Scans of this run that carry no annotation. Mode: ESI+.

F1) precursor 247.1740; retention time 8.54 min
80.9477[33]
124.0857[1000]
125.0875[31]
148.0865[123]
165.1134[27]
166.1078[28]
178.0557[35]
178.9831[30]
189.1135[72]
206.1409[79]

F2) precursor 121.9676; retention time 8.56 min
81.0348[316]
82.0650[347]
121.9671[1000]

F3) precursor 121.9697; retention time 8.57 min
93.9625[815]
105.0303[926]
114.9808[1000]

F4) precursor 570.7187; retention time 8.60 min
175.1325[119]
181.1278[141]
215.1412[200]
247.8329[137]
267.1802[203]
487.3192[112]
504.0956[112]
552.1556[150]
568.5565[137]
570.7222[1000]

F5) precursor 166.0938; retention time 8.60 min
83.0610[29]
84.0451[37]
107.0581[36]
123.0815[19]
124.0858[1000]
125.0751[69]
126.0753[44]
148.0883[194]
149.0770[29]
151.0103[44]

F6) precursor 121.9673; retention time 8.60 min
121.0991[206]
121.9667[1000]
121.9972[241]
122.0705[163]
122.0961[830]

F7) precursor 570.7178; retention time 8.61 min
81.0312[56]
117.0916[121]
128.1205[52]
186.1174[63]
244.1682[97]
491.2628[51]
567.3716[50]
568.3647[61]
568.5671[85]
570.7182[1000]

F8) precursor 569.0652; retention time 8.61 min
99.0783[514]
117.0885[404]
157.1012[349]
186.1225[1000]
226.9538[743]
233.1777[459]
248.1589[349]
282.2749[761]
338.1078[339]
362.9111[385]

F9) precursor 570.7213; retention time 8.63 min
81.0308[46]
117.0892[49]
188.9644[35]
233.1724[67]
273.1651[35]
284.8192[35]
337.1103[36]
380.2538[52]
568.5585[78]
570.7177[1000]

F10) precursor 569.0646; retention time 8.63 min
81.0314[1000]
117.0893[771]
215.1453[566]
226.9464[614]
233.1915[578]
282.2805[735]
286.8550[566]
337.1064[650]
352.8046[482]
563.7426[482]

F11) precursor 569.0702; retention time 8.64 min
81.0306[659]
117.0911[711]
175.1337[911]
186.1252[815]
215.1467[1000]
216.1469[355]
234.1767[452]
244.1685[733]
282.2766[393]
446.7291[333]

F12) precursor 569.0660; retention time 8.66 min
117.0914[1000]
175.1299[280]
186.1273[297]
215.1427[366]
226.9526[246]
242.8611[246]
244.1655[875]
252.8716[314]
273.1863[263]
282.2812[389]

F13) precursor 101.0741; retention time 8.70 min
83.0834[53]
84.0869[26]
98.0041[31]
99.0067[30]
99.0548[19]
101.0707[1000]

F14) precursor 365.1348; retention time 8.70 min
80.9456[22]
90.9779[150]
148.0064[38]
158.9652[100]
184.8924[32]
236.8342[23]
285.0971[23]
350.0117[48]
363.2161[26]
365.1358[1000]

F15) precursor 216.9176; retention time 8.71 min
80.9443[1000]
87.9800[316]
148.0857[355]
151.9436[303]
157.0759[316]
163.0891[342]
177.1135[250]
215.1351[500]

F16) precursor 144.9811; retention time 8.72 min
104.0456[18]
121.9114[16]
121.9647[1000]
122.9646[35]
123.9639[28]
129.0333[16]
131.9622[131]
135.9718[23]
144.9809[397]

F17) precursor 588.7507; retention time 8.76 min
81.0331[635]
175.1384[540]
184.8909[1000]
244.1628[556]
248.1670[556]
274.1898[587]
352.8050[683]
466.2366[556]
487.3239[635]
574.6108[540]

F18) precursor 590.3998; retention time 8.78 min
81.0293[118]
175.1339[61]
185.8906[61]
284.8191[98]
466.2962[61]
582.3990[58]
587.5485[1000]
588.3807[81]
588.5509[625]
590.4017[890]

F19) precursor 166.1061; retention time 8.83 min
82.0304[25]
83.0618[78]
84.0433[80]
85.0426[30]
107.0579[24]
124.0863[1000]
125.0734[72]
125.0888[95]
148.0870[82]
151.0131[43]

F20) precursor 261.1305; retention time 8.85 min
90.9749[123]
124.0827[72]
136.0876[110]
148.0049[55]
158.9809[113]
178.1448[75]
217.1503[86]
220.8616[89]
261.1288[1000]

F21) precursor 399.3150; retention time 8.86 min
84.0809[66]
184.8907[241]
245.1867[87]
284.8140[102]
291.8638[69]
304.2144[69]
331.9401[73]
344.7755[87]
397.7266[76]
399.3092[1000]

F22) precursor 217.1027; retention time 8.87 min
80.9538[58]
90.9766[40]
157.0262[34]
161.1173[43]
173.9834[40]
174.1344[54]
185.0137[43]
200.0859[29]
201.0852[45]
217.1039[1000]

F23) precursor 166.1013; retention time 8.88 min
82.9462[28]
84.0437[96]
107.0579[41]
124.0877[1000]
125.0835[55]
125.1091[32]
148.0895[136]
149.0470[25]
149.0858[25]
166.0978[886]

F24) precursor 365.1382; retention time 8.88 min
148.0946[44]
158.9552[43]
184.8921[55]
185.8823[39]
226.9527[108]
252.8723[73]
315.2738[44]
349.2985[42]
363.1873[40]
365.1353[1000]

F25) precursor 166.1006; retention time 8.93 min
84.0445[54]
108.0583[26]
123.0985[50]
124.0869[1000]
125.0814[69]
148.0863[193]
149.0977[46]

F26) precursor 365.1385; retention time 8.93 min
90.9738[48]
135.0752[34]
137.0574[56]
181.0038[52]
223.0847[39]
226.9519[162]
229.8810[48]
252.8792[48]
296.0013[53]
365.1353[1000]

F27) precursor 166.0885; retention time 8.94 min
83.0608[43]
84.0442[44]
107.0598[56]
108.0622[29]
124.0865[1000]
125.0644[26]
125.0850[83]
148.0874[92]
149.1088[27]
151.0122[22]

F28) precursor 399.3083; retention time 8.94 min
107.0820[81]
184.8952[136]
187.9910[81]
191.9269[78]
233.0237[107]
339.2779[84]
353.1844[84]
388.7664[84]
397.1785[154]
399.3050[1000]

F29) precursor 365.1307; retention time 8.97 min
90.9752[142]
124.0517[39]
158.9647[90]
170.0326[38]
210.0769[42]
226.9511[126]
257.2301[43]
320.8666[45]
363.1743[46]
365.1352[1000]

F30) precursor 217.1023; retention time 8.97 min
80.9461[71]
90.9699[64]
145.0595[54]
150.1018[47]
160.0959[38]
178.0981[54]
190.1187[52]
192.9720[59]
201.0831[47]
217.1030[1000]

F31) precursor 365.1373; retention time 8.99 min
90.9737[58]
158.9632[226]
177.1120[47]
182.8773[37]
184.8918[72]
212.9660[38]
226.9492[55]
263.2780[45]
320.8597[43]
365.1335[1000]

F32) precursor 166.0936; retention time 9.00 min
83.0603[63]
84.0430[25]
107.0610[36]
123.0924[29]
124.0868[1000]
125.0693[65]
125.0865[51]
126.0745[21]
148.0880[94]
150.0983[23]

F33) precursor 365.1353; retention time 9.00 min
80.9524[44]
90.9762[108]
158.9628[47]
168.0452[38]
184.8879[74]
226.9509[128]
238.1264[39]
252.8809[36]
279.9397[38]
365.1361[1000]

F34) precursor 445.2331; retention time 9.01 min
133.9867[105]
135.1164[91]
164.8982[102]
178.0296[73]
184.9019[83]
208.8976[73]
213.9818[124]
399.2376[86]
443.2913[105]
443.3351[1000]

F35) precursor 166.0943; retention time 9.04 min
83.0595[31]
84.0467[13]
107.0594[41]
108.0413[11]
124.0865[659]
125.0850[46]
129.0339[13]
148.0886[61]
149.0845[13]
166.0965[1000]

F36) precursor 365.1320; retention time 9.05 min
90.9759[102]
158.9620[64]
159.9672[30]
162.9991[31]
184.8859[54]
226.9537[131]
323.1495[28]
363.1512[36]
363.2327[42]
365.1374[1000]

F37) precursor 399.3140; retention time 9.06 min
151.0713[560]
183.0633[860]
184.8899[560]
252.0093[640]
253.2184[740]
261.1559[640]
282.9221[560]
284.8044[560]
302.8283[1000]
397.2917[860]

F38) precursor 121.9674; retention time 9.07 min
120.9908[52]
121.9651[1000]
122.0695[64]
122.0966[646]

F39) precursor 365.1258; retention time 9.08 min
90.9760[962]
158.9613[1000]
177.1275[237]
184.8888[359]
226.9517[870]
245.1100[237]
252.8750[259]
253.1496[229]
307.1510[328]
363.1734[351]

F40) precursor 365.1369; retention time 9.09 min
90.9772[102]
158.9629[121]
184.8906[51]
193.0818[41]
226.9523[131]
252.8773[47]
320.8704[55]
338.1140[29]
363.1785[47]
365.1367[1000]

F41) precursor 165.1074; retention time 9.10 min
81.0379[63]
84.0441[97]
107.0619[79]
124.0860[1000]
125.0696[86]
125.0896[100]
139.0886[45]
148.0871[243]
149.1058[41]

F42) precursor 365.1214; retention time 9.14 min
90.9756[624]
131.9772[153]
158.9629[1000]
181.0934[248]
184.8854[147]
195.0622[153]
197.0791[147]
226.9489[573]
256.9055[147]
279.1580[159]

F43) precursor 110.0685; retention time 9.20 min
82.0535[40]
83.0560[65]
97.0091[215]
98.0144[54]
106.0149[182]
110.0714[1000]

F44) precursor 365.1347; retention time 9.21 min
87.8640[34]
90.9752[52]
105.0352[37]
149.0260[31]
158.9608[104]
168.0366[32]
184.8880[45]
226.9545[36]
252.8818[33]
365.1351[1000]

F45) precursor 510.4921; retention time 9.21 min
90.9778[128]
224.2324[128]
236.2391[639]
264.2644[784]
265.2739[292]
282.2790[102]
311.1683[117]
375.2296[105]
492.4787[1000]
493.4832[504]

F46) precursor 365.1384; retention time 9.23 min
90.9771[100]
158.9639[155]
160.0012[41]
184.8918[56]
191.1071[45]
226.9484[159]
243.1014[62]
253.8257[47]
363.2041[41]
365.1372[1000]

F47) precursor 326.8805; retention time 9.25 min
90.9462[86]
90.9757[1000]
101.0702[92]
116.0043[119]
137.0936[89]
158.9620[878]
181.0875[122]
183.0623[182]
207.1255[149]
325.2657[112]

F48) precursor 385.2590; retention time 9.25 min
82.0685[113]
87.0430[109]
139.0718[113]
184.8953[121]
191.0168[141]
218.9234[168]
341.1873[215]
383.2432[188]
383.2795[1000]
385.2549[863]

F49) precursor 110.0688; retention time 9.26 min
88.0035[85]
97.0092[88]
105.8916[50]
110.0700[1000]

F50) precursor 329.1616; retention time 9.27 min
90.9748[1000]
109.0623[237]
149.0612[231]
158.9640[519]
195.9839[225]
197.0782[275]
207.1250[325]
287.0884[200]
327.1396[225]
327.2582[350]

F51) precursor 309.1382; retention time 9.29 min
90.9757[628]
129.0048[512]
170.9764[291]
184.8849[302]
237.2608[291]
251.0788[547]
267.0867[396]
270.2768[628]
290.1714[326]
307.1783[1000]

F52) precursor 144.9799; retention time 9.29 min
85.0372[20]
121.9656[1000]
123.9642[37]
131.9611[159]
135.9725[14]
139.9772[10]
144.9815[269]

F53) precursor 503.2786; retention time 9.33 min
222.1225[97]
226.9568[118]
233.1676[118]
252.8756[115]
303.0810[108]
320.8658[118]
389.9078[163]
501.2345[132]
501.3307[330]
503.2810[1000]

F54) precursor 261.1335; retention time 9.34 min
90.9768[1000]
91.9814[706]
92.9807[490]
126.0258[608]
158.9281[412]
158.9622[765]
176.1209[627]
201.0706[471]
215.1233[314]

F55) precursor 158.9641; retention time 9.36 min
87.0501[57]
90.9561[104]
90.9770[1000]
108.9795[53]

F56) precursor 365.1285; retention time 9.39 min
90.9754[1000]
158.9663[454]
184.8889[193]
191.0631[147]
219.0548[128]
226.9490[289]
249.0531[142]
250.9413[142]
363.1449[147]
363.1734[271]

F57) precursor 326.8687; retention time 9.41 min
90.9766[1000]
105.0021[85]
158.9653[711]
190.8960[99]
190.9726[201]
207.1223[76]
228.8903[87]
270.1408[76]
310.2990[79]
325.1608[204]

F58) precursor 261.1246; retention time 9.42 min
90.9756[1000]
126.0287[490]
147.0810[705]
149.0090[510]
158.9553[529]
162.0640[549]
163.1126[627]
178.1110[588]
193.0102[725]
204.1140[490]

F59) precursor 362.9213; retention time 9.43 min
90.9757[1000]
151.0950[198]
158.9633[549]
203.0919[144]
226.9569[446]
243.0904[153]
318.8748[193]
361.1123[257]
361.1474[158]
361.2724[238]

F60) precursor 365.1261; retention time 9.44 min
90.9761[967]
101.0629[278]
158.9204[212]
158.9628[1000]
191.0155[378]
226.9551[563]
227.9605[252]
252.8756[305]
305.1720[298]
363.2292[212]

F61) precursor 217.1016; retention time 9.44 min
80.9479[298]
82.9452[41]
87.9847[49]
90.9760[145]
160.0891[36]
174.0128[52]
175.1004[27]
177.1204[44]
182.0658[40]
217.1031[1000]

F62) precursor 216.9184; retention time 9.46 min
80.9472[1000]
90.9761[564]
109.0761[243]
123.0942[207]
136.0862[164]
150.0651[286]
175.1093[186]
176.9437[186]
190.0803[193]
215.1297[200]

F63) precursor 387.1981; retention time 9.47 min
80.9463[86]
90.9775[114]
148.0091[86]
282.1835[92]
341.2010[122]
385.1795[106]
385.2080[106]
385.2536[198]
385.2888[224]
387.1975[1000]

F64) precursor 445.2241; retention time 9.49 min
90.9781[102]
147.0098[126]
153.0557[97]
213.9812[113]
331.9466[266]
333.1029[110]
399.2283[129]
443.1864[177]
443.2234[169]
443.3346[1000]

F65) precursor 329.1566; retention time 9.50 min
90.9765[326]
123.0367[206]
135.0104[151]
149.0598[268]
158.9628[254]
163.0707[110]
255.0968[117]
327.1457[151]
327.1775[175]
329.1527[1000]

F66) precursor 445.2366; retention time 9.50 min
213.9789[70]
217.1029[83]
243.9398[90]
244.0290[78]
259.0341[101]
389.1626[96]
399.2397[213]
443.2271[200]
443.3286[592]
445.2350[1000]

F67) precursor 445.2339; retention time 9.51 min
100.1145[70]
112.0803[59]
138.0876[46]
197.0844[50]
221.2291[59]
295.1180[46]
333.1142[96]
383.2256[59]
443.3355[678]
445.2378[1000]

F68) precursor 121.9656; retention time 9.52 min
94.8785[100]
95.0599[67]
98.9480[67]
117.9759[60]
121.9645[1000]

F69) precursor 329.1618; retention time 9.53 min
90.9771[404]
123.0635[105]
149.0595[195]
158.9674[165]
165.1151[111]
189.0760[93]
190.9079[87]
191.0152[96]
327.1851[117]
329.1575[1000]

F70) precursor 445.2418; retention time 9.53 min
107.9530[77]
149.9014[80]
183.0628[82]
195.9722[114]
255.1225[102]
295.1552[91]
315.0968[100]
399.2281[111]
443.3313[846]
445.2358[1000]

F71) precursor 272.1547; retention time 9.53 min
135.0036[258]
148.0862[126]
149.0872[103]
191.0688[93]
204.0584[93]
230.1388[1000]
231.0902[89]
231.1273[268]
270.2819[199]
270.3088[103]

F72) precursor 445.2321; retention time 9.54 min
152.9701[59]
184.8923[69]
259.0443[53]
260.1036[59]
331.9442[102]
378.9966[57]
389.1568[51]
399.2413[78]
443.3292[454]
445.2388[1000]

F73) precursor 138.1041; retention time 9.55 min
96.0712[69]
99.0339[59]
121.0988[50]
138.1004[1000]

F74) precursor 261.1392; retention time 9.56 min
90.9759[726]
125.0800[403]
126.0289[1000]
158.9664[484]
161.1342[355]
189.0926[371]
204.1203[451]
220.0175[355]
220.1172[516]
244.0144[306]

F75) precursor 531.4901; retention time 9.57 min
90.9766[217]
147.0132[90]
158.9600[169]
171.0337[96]
191.0169[171]
226.9545[706]
263.9494[101]
298.9784[103]
368.9515[140]
531.4875[1000]

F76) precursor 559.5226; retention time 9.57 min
80.9467[140]
87.0451[144]
87.9770[126]
226.9448[306]
289.0741[126]
294.1258[140]
469.3386[129]
556.3810[198]
556.4611[205]
559.5197[1000]

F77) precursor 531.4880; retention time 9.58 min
90.9768[65]
158.9599[88]
226.9524[191]
294.9308[37]
369.9694[50]
399.1839[30]
436.9358[66]
529.3231[38]
529.3692[42]
531.4866[1000]

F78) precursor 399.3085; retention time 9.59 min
101.0711[43]
137.0548[44]
209.0782[72]
221.1149[49]
226.9546[77]
233.0308[61]
317.2030[51]
327.1467[54]
397.1978[80]
399.3081[1000]

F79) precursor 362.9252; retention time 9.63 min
80.9474[98]
90.9745[439]
126.0263[200]
158.9636[662]
164.0800[102]
226.9538[1000]
231.9450[85]
238.0611[92]
322.9792[134]
361.1291[108]

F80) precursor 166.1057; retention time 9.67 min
81.0415[28]
84.0435[42]
84.0642[19]
124.0864[1000]
125.0822[130]
126.0751[20]
147.0895[22]
148.0861[110]
150.9826[22]
151.0178[20]

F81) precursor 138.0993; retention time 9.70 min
109.0760[63]
138.1025[1000]

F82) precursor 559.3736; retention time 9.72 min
87.0433[375]
90.9698[383]
121.0678[313]
158.9642[391]
226.9499[1000]
352.8957[336]
556.4323[336]
557.3054[437]
557.3662[484]
557.4911[398]

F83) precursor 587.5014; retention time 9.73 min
195.9671[181]
235.9647[201]
252.8821[146]
263.9605[103]
331.2610[238]
333.2337[100]
547.9471[97]
556.9002[92]
585.9219[175]
587.4966[1000]

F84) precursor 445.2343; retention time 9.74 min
226.9449[82]
255.0501[63]
295.9037[63]
319.0114[61]
331.9439[143]
341.1935[63]
399.2348[86]
443.2940[135]
443.3337[613]
445.2385[1000]

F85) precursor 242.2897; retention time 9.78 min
104.0464[826]
121.0804[478]
145.0680[544]
152.9614[478]
158.9672[652]
184.0877[565]
185.0490[522]
189.0998[630]
195.9754[1000]
213.9798[608]

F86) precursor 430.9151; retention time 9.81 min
90.9779[553]
152.9688[164]
155.1082[132]
158.9664[299]
197.8979[125]
226.9513[1000]
294.9312[113]
428.2785[132]
428.3169[103]
429.2815[540]

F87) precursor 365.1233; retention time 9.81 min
90.9765[1000]
111.0940[210]
124.0901[199]
158.9643[575]
188.0876[193]
193.0903[177]
226.9512[923]
235.9619[215]
284.2960[177]
327.1601[227]

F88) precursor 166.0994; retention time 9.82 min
81.0428[42]
83.0606[38]
84.0452[35]
85.0479[21]
107.0610[35]
124.0863[776]
125.0730[70]
125.0931[43]
148.0858[78]
166.0976[1000]

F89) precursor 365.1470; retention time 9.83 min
90.9764[1000]
158.9641[562]
162.9972[170]
222.9810[159]
226.9506[798]
231.0996[124]
253.1122[155]
293.1441[116]
306.1799[112]
363.1711[201]

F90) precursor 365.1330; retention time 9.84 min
90.9765[72]
158.9639[142]
162.0585[25]
179.0694[25]
184.8839[30]
226.9522[132]
227.9486[26]
295.1533[30]
363.2102[29]
365.1366[1000]

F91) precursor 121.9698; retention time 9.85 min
82.0665[46]
121.9664[1000]

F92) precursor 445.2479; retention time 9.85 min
158.9609[109]
195.9713[148]
264.9647[106]
331.9494[146]
385.2105[109]
389.1705[241]
399.2346[137]
443.2103[126]
443.2392[154]
443.3321[1000]

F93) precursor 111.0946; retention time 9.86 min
109.0158[86]
111.0924[1000]

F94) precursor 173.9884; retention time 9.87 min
120.0457[772]
130.0582[1000]

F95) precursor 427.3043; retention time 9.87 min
90.9733[267]
165.0939[84]
226.9502[263]
233.0399[74]
237.1140[78]
279.1184[72]
401.2819[74]
425.1946[72]
425.2183[127]
427.3040[1000]

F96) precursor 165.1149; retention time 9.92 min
83.0589[52]
97.0656[29]
107.0538[26]
122.0873[25]
123.0938[32]
124.0861[1000]
125.0768[95]
147.0927[45]
148.0861[102]
165.1120[351]

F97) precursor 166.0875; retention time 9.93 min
81.0420[39]
84.0456[54]
107.0571[52]
123.0935[20]
124.0869[1000]
125.0843[69]
147.0895[28]
148.0873[193]
150.0747[23]
150.0926[26]

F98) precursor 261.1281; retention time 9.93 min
87.9779[51]
90.9755[119]
122.9830[49]
126.0266[248]
126.0671[51]
154.1416[78]
165.0783[53]
177.1136[49]
205.1238[63]
261.1306[1000]

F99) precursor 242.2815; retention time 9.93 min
106.9532[461]
107.9654[442]
158.0791[558]
158.9690[308]
171.9684[404]
175.1104[365]
175.9578[1000]
201.1364[346]
230.0274[365]

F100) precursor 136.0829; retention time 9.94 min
109.0717[1000]

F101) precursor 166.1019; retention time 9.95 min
83.0464[32]
84.0445[106]
96.0800[23]
120.9859[30]
123.0942[26]
124.0862[1000]
125.0676[60]
125.0855[41]
148.0843[66]
149.0544[29]

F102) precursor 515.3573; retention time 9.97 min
125.0202[84]
166.0587[98]
189.0254[133]
195.9736[202]
263.9551[168]
376.3526[98]
389.0399[110]
399.9061[130]
445.2370[87]
515.3521[1000]

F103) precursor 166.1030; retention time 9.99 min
81.0426[43]
84.0462[130]
107.0602[34]
108.9984[19]
124.0869[1000]
125.0683[62]
125.0880[140]
126.0777[34]
148.0886[73]
149.0834[22]

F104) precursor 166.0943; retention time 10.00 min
79.0309[26]
121.0759[16]
124.0561[45]
124.0863[791]
125.0537[20]
125.0840[105]
136.0649[16]
148.0876[62]
149.0762[43]
166.0980[1000]

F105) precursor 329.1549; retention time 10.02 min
90.9753[299]
117.9594[55]
149.0623[56]
158.9656[92]
183.0632[77]
191.0103[69]
195.9827[67]
197.0868[100]
255.1234[103]
329.1583[1000]

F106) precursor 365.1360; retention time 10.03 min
90.9761[84]
158.9632[99]
208.0845[12]
223.0883[11]
226.9520[120]
227.9548[11]
263.9615[14]
363.1817[29]
363.2216[22]
365.1368[1000]

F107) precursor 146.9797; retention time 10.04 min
87.0165[25]
104.0078[19]
104.0463[71]
123.9642[1000]
124.9675[92]
131.0535[23]
132.9648[37]
133.9590[132]
135.0542[30]
146.9795[465]

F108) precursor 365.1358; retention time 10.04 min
90.9759[94]
158.9628[123]
226.9516[125]
265.0950[21]
277.2175[22]
304.1281[24]
305.1681[21]
355.9234[27]
363.1904[26]
365.1362[1000]

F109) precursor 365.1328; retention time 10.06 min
90.9791[57]
91.9791[19]
123.0382[24]
158.9636[131]
162.9967[30]
226.9489[127]
227.9504[26]
307.1102[24]
307.1494[28]
365.1352[1000]

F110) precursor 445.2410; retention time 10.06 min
90.9749[52]
180.1176[52]
195.9702[70]
376.9422[74]
379.9979[55]
399.9311[92]
443.2296[117]
443.2818[89]
443.3345[532]
445.2374[1000]

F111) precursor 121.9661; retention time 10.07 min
78.9422[93]
82.0649[49]
103.9597[56]
105.0440[49]
121.9657[1000]

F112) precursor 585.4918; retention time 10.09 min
226.9474[247]
234.0383[253]
235.9634[281]
337.1007[219]
496.8819[376]
582.3704[730]
582.8661[1000]
583.3737[360]
583.8582[253]
585.4980[292]

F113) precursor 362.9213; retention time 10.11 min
90.9759[388]
111.0811[102]
158.9634[352]
219.0733[60]
226.9098[100]
226.9505[1000]
293.1673[62]
302.1646[62]
361.1443[234]
361.2368[102]

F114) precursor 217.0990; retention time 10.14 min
80.9460[1000]
82.9446[952]
90.9786[337]
148.0308[205]
150.0902[289]
154.9703[301]
161.1049[277]
168.0827[385]
175.1063[374]
199.1013[241]

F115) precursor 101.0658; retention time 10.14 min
83.0848[59]
101.0697[1000]

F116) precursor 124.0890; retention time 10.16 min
83.0594[14]
124.0863[1000]

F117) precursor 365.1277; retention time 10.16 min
90.9753[1000]
108.9842[227]
158.9666[820]
162.9944[587]
170.0290[313]
185.9978[227]
191.0365[227]
226.9529[820]
307.1267[240]
363.2025[293]

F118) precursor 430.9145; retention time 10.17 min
90.9764[96]
158.9646[511]
170.9711[78]
202.0984[80]
226.9496[1000]
230.9849[106]
345.2367[92]
387.0835[69]
428.3016[273]
429.2842[335]

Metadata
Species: Homo sapiens
Mass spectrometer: impact
Preparation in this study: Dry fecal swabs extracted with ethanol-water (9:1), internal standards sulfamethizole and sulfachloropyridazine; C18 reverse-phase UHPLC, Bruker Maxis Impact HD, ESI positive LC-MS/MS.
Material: feces
Time: day 18
Clinical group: healthy
Extract: ethanol-water (9:1)
Method: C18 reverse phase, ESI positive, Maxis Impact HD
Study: Malawi Legume Study
